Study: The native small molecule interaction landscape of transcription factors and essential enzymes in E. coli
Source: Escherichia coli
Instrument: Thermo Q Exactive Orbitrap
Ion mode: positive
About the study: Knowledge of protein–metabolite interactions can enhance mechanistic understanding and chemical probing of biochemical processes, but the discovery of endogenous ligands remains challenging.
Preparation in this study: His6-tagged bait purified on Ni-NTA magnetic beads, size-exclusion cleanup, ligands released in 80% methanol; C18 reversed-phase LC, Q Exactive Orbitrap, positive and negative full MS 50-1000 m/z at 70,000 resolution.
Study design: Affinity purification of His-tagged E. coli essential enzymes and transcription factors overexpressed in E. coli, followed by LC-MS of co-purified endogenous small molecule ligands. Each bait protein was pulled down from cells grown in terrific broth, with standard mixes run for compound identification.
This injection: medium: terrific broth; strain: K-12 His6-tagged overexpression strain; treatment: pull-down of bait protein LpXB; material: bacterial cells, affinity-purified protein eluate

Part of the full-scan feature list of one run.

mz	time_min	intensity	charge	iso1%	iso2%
440.854	1.02	4.7e5	-	-	-
311.067	1.02	4.7e5	-	-	-
484.818	1.02	4.7e5	-	-	-
778.731	1.02	4.4e5	-	-	-
964.731	1.02	4.4e5	-	-	-
524.837	1.02	4.2e5	-	-	-
195.060	1.02	3.8e5	-	-	-
692.801	1.02	3.8e5	-	-	-
356.872	1.02	3.8e5	-	-	-
160.979	1.02	3.5e5	-	-	-
127.980	1.02	3.3e5	-	-	-
546.819	1.02	3.3e5	-	-	-
354.048	1.02	2.9e5	-	-	-
208.938	1.04	1.0e7	-	-	-
332.914	1.04	4.3e6	-	-	-
372.907	1.04	2.8e6	-	-	-
438.879	1.04	2.6e6	-	-	-
236.933	1.04	2.3e6	-	-	-
436.014	1.04	1.7e6	-	-	-
416.897	1.04	1.7e6	-	-	-
478.871	1.04	1.3e6	-	-	-
352.032	1.04	1.2e6	-	-	-
316.920	1.04	1.2e6	-	-	-
500.879	1.04	1.0e6	-	-	-
394.915	1.04	7.9e5	-	-	-
301.125	1.04	7.4e5	-	-	-
291.140	1.04	7.1e5	-	-	-
584.838	1.04	7.0e5	-	-	-
478.897	1.04	6.8e5	-	-	-
305.156	1.04	6.5e5	-	-	-
215.088	1.04	6.3e5	-	-	-
540.897	1.04	6.2e5	-	-	-
880.748	1.04	5.6e5	-	-	-
562.879	1.04	5.4e5	-	-	-
326.053	1.04	5.2e5	-	-	-
375.162	1.04	5.1e5	-	-	-
414.032	1.04	4.9e5	-	-	-
400.902	1.04	4.8e5	-	-	-
1194.696	1.04	4.5e5	-	-	-
506.866	1.04	4.4e5	-	-	-
